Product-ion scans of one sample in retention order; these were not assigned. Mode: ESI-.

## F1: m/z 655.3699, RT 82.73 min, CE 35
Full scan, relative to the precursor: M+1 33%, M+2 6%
strong (>30%): 423.2183 424.2731
medium (5-30%): 405.2493 406.2985 187.1735 261.3163
weak (<5%): 638.4968 610.3696 250.2478 637.3144 253.2987 188.0558 572.3819 494.5038 555.4040 627.4559 565.6059 443.1167 254.0004

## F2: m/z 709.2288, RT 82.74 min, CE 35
strong (>30%): 279.3190
medium (5-30%): 471.2612 515.0344 447.2669 691.1592
weak (<5%): 690.4017 665.1727 429.2090 452.1187 535.5084 605.2571 500.7589 475.5413 501.3942 529.2349

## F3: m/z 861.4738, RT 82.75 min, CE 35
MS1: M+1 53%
strong (>30%): 844.5344 321.2189 322.2233
medium (5-30%): 260.1764 261.2841 541.4337 540.2831 303.2604 816.2077 348.3260 843.8718 583.0971 277.3489 539.0936 776.2978
weak (<5%): 843.0200 657.2401 442.9754 602.3518 816.9210 584.3672 655.3127 304.2587 341.7196 818.7932 847.5392 686.1779 527.2124 798.0768 305.3039 345.2611 269.1395 841.4289 700.4356 427.1921 630.9084

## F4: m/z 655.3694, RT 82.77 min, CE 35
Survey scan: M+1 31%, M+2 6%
strong (>30%): 423.2131 424.2421
medium (5-30%): 405.2476 406.1907 249.1140 186.9957
weak (<5%): 638.4400 249.9994 261.0014 494.3289 188.0908 262.1631 610.1672 596.5160

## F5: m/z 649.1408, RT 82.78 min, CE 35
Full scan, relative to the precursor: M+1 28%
strong (>30%): 605.1160
medium (5-30%): 631.6541 589.1254
weak (<5%): 603.1375 453.1723 503.4562 435.2905 475.2744 588.2324 269.1408 573.3693 563.7121 499.3500 564.7890 297.1078 594.8436 591.8091 507.0125 322.6851 315.2868 258.8708 623.8492 629.0248 585.0647 495.4519

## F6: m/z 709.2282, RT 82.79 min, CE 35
strong (>30%): 279.1774
medium (5-30%): 471.3365 515.1368 447.2488
weak (<5%): 477.2167 691.4737 663.4358 458.2930 459.2680

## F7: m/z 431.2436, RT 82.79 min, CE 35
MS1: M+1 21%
strong (>30%): 144.9436 146.0681
medium (5-30%): 147.0609 286.3119 387.1705 285.3042
weak (<5%): 163.0768 415.3248 414.2810 152.9743 389.3323 164.0328 287.3060 371.2870 271.1711

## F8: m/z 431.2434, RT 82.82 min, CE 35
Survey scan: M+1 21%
strong (>30%): 144.9916 145.9836
medium (5-30%): 147.0942 286.2910
weak (<5%): 415.3125 163.0860 387.2025 414.2564 285.0308 287.2993 164.1033

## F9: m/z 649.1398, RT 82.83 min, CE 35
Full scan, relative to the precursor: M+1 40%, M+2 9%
strong (>30%): 605.3083
medium (5-30%): 630.4307 631.4215 586.5582
weak (<5%): 395.8776 545.0843 443.2028 431.5185 313.2014 505.1204 281.0651 326.6876 561.3823 577.3216 559.2617 269.0325 614.8945 453.7624 603.1428 537.4892 441.4324 367.3315 379.2664 602.1343 601.3055 509.5049 589.0649 536.5095 419.4832 518.6575 580.3101 565.2879 590.5944 499.6093

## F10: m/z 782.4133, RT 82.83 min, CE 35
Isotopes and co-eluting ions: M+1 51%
strong (>30%): 749.4111
medium (5-30%): 237.2506 236.1680 764.7552 765.5095 253.0910 516.2816 696.5078 249.1902 762.7570 760.9538 739.2424 485.2510 473.1829
weak (<5%): 564.6003 498.1238 737.0825 559.3762 655.2137 517.1525 752.6280 435.0847 715.2507 506.4083 741.9879 551.6247 251.9709 505.2576 716.9669 497.0477 461.5182 724.4332 695.3979 563.2052 452.3488 499.2245

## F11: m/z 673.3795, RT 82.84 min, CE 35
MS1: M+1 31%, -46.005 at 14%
strong (>30%): 627.2518 485.0692 391.3107 605.2403
medium (5-30%): 249.1953 628.7614 626.5627 644.9993 586.6777 453.0937 654.7483 477.1580 542.8611 253.2075 643.4816 653.1295 341.0994 542.2131 585.6966 567.2289 285.8977 460.1309 629.8398
weak (<5%): 548.9411 337.0010 616.5984 569.2731 486.8394 385.1339 593.0692 509.4477 469.3870 357.7077 655.6691 619.3785 395.3039

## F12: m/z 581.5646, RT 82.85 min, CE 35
strong (>30%): 381.1673 281.0080 563.4034 331.2283 537.3215 413.0776 318.9099 519.5381 564.4559 534.9937 341.2677 169.0901 453.4539 535.8062
medium (5-30%): 533.2568 560.9868 510.2446 523.3127 504.0887 417.8820 520.6208 239.2753 391.3047 518.7943 502.3692 495.5135 451.0172 273.1341 507.4341 503.1888 385.3967 400.6808 558.3171 359.2175 425.2683 267.0063

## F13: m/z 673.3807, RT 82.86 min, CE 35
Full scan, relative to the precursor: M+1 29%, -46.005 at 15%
strong (>30%): 626.9775 485.1025 391.4003
medium (5-30%): 605.1448 249.3079 486.3165 629.0259 643.7342 642.8752 569.3518 625.1870 543.4785 546.3329 655.0233
weak (<5%): 490.4089 599.6920 613.2626 493.0346 426.0759 556.8917 629.7020 279.1409 328.9986 381.4531 253.1525 359.4084 630.4792 424.8820 623.4348 567.1460 615.1808 655.6773 573.1520 627.6002 442.3760 601.7173

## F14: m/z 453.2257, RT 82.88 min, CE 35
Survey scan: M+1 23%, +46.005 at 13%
strong (>30%): 409.2728 145.0074 307.3566
medium (5-30%): 289.1944 407.4195 389.2832 333.2413 435.3629 162.9653 391.4421
weak (<5%): 437.1685 264.2223 287.2078 410.2842 381.0844 438.3474 397.2360 305.1802 390.3289 453.2278 184.8840 379.8425 248.0374 423.0786 406.0204 393.2989 359.3148 363.3258 265.1705 439.3094 269.2161 367.7336 365.2754

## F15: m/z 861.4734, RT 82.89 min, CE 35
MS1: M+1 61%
strong (>30%): 845.3252 322.1548 321.2497 817.5424 843.1450 323.3788
medium (5-30%): 261.2938 497.4731 602.2437 292.8751 744.7582 721.1378 538.6136 447.2486 550.4808 663.2192 815.9681 603.0930 549.6066 260.1722 827.5104 727.3729 278.1609 757.5001 594.0593
weak (<5%): 409.0131 826.6551 667.2226 843.8229 303.2994

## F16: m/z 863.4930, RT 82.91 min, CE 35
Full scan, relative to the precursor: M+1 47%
strong (>30%): 845.3836 322.3412 843.1161 827.3995 321.3512
medium (5-30%): 260.2088 465.3070 817.3333 581.3238 656.3455 502.5536 429.4066 681.0580 347.1758 290.3428 771.1816 262.0429 345.1557 607.3615 304.3593 655.3228 657.7517 761.3489 297.1103 823.3019 764.8627 818.6124 532.1464 846.0126 431.1378 829.6021 380.9086 539.3619 835.0300 409.2119
weak (<5%): 575.2693

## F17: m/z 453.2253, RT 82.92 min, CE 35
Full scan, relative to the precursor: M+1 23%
strong (>30%): 409.2789 145.0376
medium (5-30%): 307.2740 289.3099 435.2889 389.3732 333.2786 162.9469 407.3457 305.1203
weak (<5%): 437.3700 287.2532 185.1160 264.1063 438.2851 395.3949 363.2111 425.4246 267.2138 341.2966 390.3437 410.1725 308.1945 353.3740 365.2555 397.3309 329.2379 277.3206 373.3508

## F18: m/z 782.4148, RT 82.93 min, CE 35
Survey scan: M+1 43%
strong (>30%): 748.5206 249.2670 236.2724
medium (5-30%): 695.4192 516.2245 764.3669 738.1429
weak (<5%): 253.1242 463.3601 471.9526 497.9774 275.2472 252.3101 761.8145 488.0978 692.4656 528.3286 219.1581 736.5839 506.3899 381.9625 555.4111 559.4156 710.5601 746.7098 718.6483 636.2325 372.3010 666.1655 468.3837 270.2090 719.4297 452.1721 580.3911 550.4639 319.0762

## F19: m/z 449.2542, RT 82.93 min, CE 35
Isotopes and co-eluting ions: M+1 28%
strong (>30%): 431.3783 281.2941
medium (5-30%): 421.4510 367.2381
weak (<5%): 405.2301 355.3244 432.2001 387.6562 412.0335 151.1098 229.2841 381.7000 375.1733 433.1434 197.0183 259.2385 411.2445 429.3839 391.1974 286.7102

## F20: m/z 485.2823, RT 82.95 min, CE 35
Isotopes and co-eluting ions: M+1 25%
strong (>30%): 469.2827 470.2668 421.3803 280.1814 429.2928
medium (5-30%): 428.3446 422.4013 427.4245 471.3294 455.2859 430.3042 413.2526 281.3060
weak (<5%): 386.3376 467.3943 372.1910 414.3317 265.2505 456.2140

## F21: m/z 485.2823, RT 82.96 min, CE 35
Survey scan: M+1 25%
strong (>30%): 470.3484 471.2988 422.4377 469.3280 280.1582
medium (5-30%): 429.3421 430.3416 281.1265 428.3576 414.3242 456.2989
weak (<5%): 423.4564 472.3401 455.2815 431.3157 386.1889 468.3170 387.2122 413.2986 372.2705 265.2213 282.2309 467.4666 373.3526

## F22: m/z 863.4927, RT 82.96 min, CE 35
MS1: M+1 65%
strong (>30%): 846.2634 804.5223 828.1882 630.8344 718.4338 337.1769 833.3344
medium (5-30%): 322.0618 393.1691 411.2239 431.3359 516.2774 638.2186 734.5275 751.4888 521.1532 534.1465 818.5065 262.1490 724.5779 801.0945 498.2666 741.1698 379.0928 730.4213 544.8497 841.8757 538.8074

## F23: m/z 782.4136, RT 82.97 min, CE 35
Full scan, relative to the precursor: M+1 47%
strong (>30%): 748.4437 236.2614 249.1505
medium (5-30%): 498.4026 516.3668 764.2084 253.2547 463.2237 452.2891 505.3721
weak (<5%): 506.3373 471.8399 763.1598 454.2717 695.2022 690.2878 504.1356 718.6550 422.9512 730.5175 264.3267 591.1221 736.7156 455.4244 708.4866 750.4083 725.3028 441.3519 592.4255 397.4106 480.2437 548.4657 270.0200 499.5773 578.6553 350.9719

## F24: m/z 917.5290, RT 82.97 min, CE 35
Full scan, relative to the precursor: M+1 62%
strong (>30%): 771.4510 485.2226 339.2703
medium (5-30%): 770.3327 337.0790 625.5283
weak (<5%): 309.0741 725.4533 648.9335 772.4163 290.9044 667.0110 859.4152 587.0556 607.5815 486.4277 748.4420 661.2936 353.2823 733.7703 817.5435 504.5582 871.9602 899.0600 458.1525 335.1058 466.3286

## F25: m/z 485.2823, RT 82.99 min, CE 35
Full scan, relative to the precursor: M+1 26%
strong (>30%): 470.3794 422.4095 471.3888 469.2331 429.3041
medium (5-30%): 280.1822 430.2733 281.1636 421.3284 428.3231 456.3860
weak (<5%): 413.2241 431.3744 423.4765 387.2876 414.3342 472.3684 427.3495 455.2820 386.1783 265.2820 467.3043 372.3327

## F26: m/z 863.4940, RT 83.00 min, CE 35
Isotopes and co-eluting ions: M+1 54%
strong (>30%): 828.5963 570.0789 718.3143 800.2643 323.2931 843.9844 534.3688 796.4371 338.1698 485.2269 486.5685 519.1970 709.2939 554.0717 602.3448 605.1951 789.5580 798.3433
medium (5-30%): 656.4304 819.9594 846.2095 364.8993 818.5011 672.5778 485.9378 260.2903 663.5656 832.4613 446.1714 688.0740 337.1580 764.5684

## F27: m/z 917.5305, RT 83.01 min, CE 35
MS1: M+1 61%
strong (>30%): 771.3115 485.2836 339.3111
medium (5-30%): 770.2980 484.3129 754.4426
weak (<5%): 337.2195 625.1456 829.2286 336.1529 772.2455 755.3133 287.1555 393.1960 486.3728 293.1393 872.8520 874.4519 753.5370 686.3757 899.2931 373.1797 832.9479 897.1356 377.1743 743.0848 395.1835 289.1227 631.2836 307.1330 747.2167 852.7504 521.0529

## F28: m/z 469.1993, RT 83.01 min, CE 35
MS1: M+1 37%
strong (>30%): 425.3993 144.9866
medium (5-30%): 323.2896 451.4128 162.9723 321.2339 450.4419 305.1807 349.1740 405.4616 423.0671
weak (<5%): 453.3935 454.4328 413.3723 303.2298 406.4543 407.3498 267.2645 331.0768 365.3929 433.3131 397.2287 280.2949 265.1881 293.3087 201.0588 379.3798 395.3876 369.2662 412.3491 371.3208 409.3664 339.4175 441.0371 264.2077 426.2762

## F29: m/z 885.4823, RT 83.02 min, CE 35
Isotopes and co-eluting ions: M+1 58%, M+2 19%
strong (>30%): 453.3076
weak (<5%): 307.3566 409.2963 839.2079 798.8115 789.6875 289.2292 797.2217 653.3316

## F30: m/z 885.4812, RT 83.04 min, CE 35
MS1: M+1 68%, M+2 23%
strong (>30%): 453.3379
weak (<5%): 305.2067 287.2491 616.1555 409.2836 307.1891 310.0783

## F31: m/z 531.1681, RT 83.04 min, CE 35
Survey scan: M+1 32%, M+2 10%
strong (>30%): 487.3604
medium (5-30%): 485.1620 486.7046
weak (<5%): 339.0989 484.1639 341.1387 385.1946 457.1285 281.0789 331.3300 367.2537

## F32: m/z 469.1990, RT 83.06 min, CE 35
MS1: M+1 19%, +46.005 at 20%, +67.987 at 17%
strong (>30%): 425.2944
medium (5-30%): 323.1721 145.0166 162.9874 450.2143 451.2995 305.2291 349.2053 454.2726 453.2677 405.3224 321.3160
weak (<5%): 381.2879 441.0180 200.9768 406.3663 407.3454 426.2401 452.4882 264.1922 439.2341 423.2570 303.2784 269.2861 331.2065 223.0884 379.3600 325.3404 215.2399 280.3055 409.3112 382.1107 397.4577 411.3716 368.9199 293.1846

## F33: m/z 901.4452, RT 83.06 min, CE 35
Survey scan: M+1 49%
strong (>30%): 469.2346
medium (5-30%): 323.3084
weak (<5%): 755.4564 321.1579 838.9026 754.7487 859.4575 792.9631 439.5399 467.0911 545.5579 726.2819 883.4086 485.2590

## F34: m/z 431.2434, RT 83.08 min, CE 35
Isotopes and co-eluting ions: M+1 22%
strong (>30%): 144.9476
medium (5-30%): 285.1676
weak (<5%): 163.0735 413.3096

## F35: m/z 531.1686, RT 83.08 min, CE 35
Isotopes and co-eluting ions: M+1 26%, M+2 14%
strong (>30%): 487.2406
medium (5-30%): 485.2359
weak (<5%): 341.3206 339.2570 484.4158 385.2489

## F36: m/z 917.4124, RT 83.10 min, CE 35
strong (>30%): 771.3325 485.3071 339.2436
medium (5-30%): 770.5128 337.1386 484.2121
weak (<5%): 625.5577 295.2538 748.9393 889.6198 753.2336 338.1016 743.1476 772.3105 754.4488 340.2245 624.6384 832.4030 503.1655

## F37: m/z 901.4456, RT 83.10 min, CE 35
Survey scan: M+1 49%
strong (>30%): 469.2252
medium (5-30%): 323.1759
weak (<5%): 755.1904 737.3610 571.2111 857.1672 883.2979 439.1709 816.8228 880.9575 321.2845 699.6955

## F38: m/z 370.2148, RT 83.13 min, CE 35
strong (>30%): 352.3788 351.3517 228.1951
medium (5-30%): 205.1623 216.0911 149.1000 342.3781 227.2864 307.1718 257.1220 308.1676 202.0388 308.7863 229.2815 325.4030 285.3116 291.2014 219.2378
weak (<5%): 259.3126 213.0295 253.9334 300.2552 189.1375 150.9843 334.1384 240.9247 202.9971 331.2249 353.4037 204.0369 297.1832 205.8878 163.9161 348.2488 150.0770 267.3076

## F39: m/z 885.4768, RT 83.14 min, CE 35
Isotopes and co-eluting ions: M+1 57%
strong (>30%): 453.2972 454.3961
medium (5-30%): 307.2987
weak (<5%): 444.7460 866.9693 370.0833 868.1635 485.5458 742.3718 555.6237 850.1037 277.2254 796.9783 664.2006

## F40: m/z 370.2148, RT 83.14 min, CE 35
strong (>30%): 353.1723
medium (5-30%): 229.0932 327.3579 309.0938
weak (<5%): 203.0450 217.1259 136.0535 228.1917 338.3262 207.0568 150.1047 283.2347 255.0785 149.0234 343.1994 325.4036 314.3693 257.2945 303.1389 215.1832 269.2194 354.2732 313.2360 243.2850 204.1559 141.0047 202.2057 219.2287 189.2282 328.3192 187.0970

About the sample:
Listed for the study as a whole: Petroselinum crispum, blank sample
Acquired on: LTQ-FT (Thermo Fisher Scientific)
This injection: treatment: greenhouse grown; cultivar: Paramount; tissue: shoot
Study: LC-MS analysis of parsley
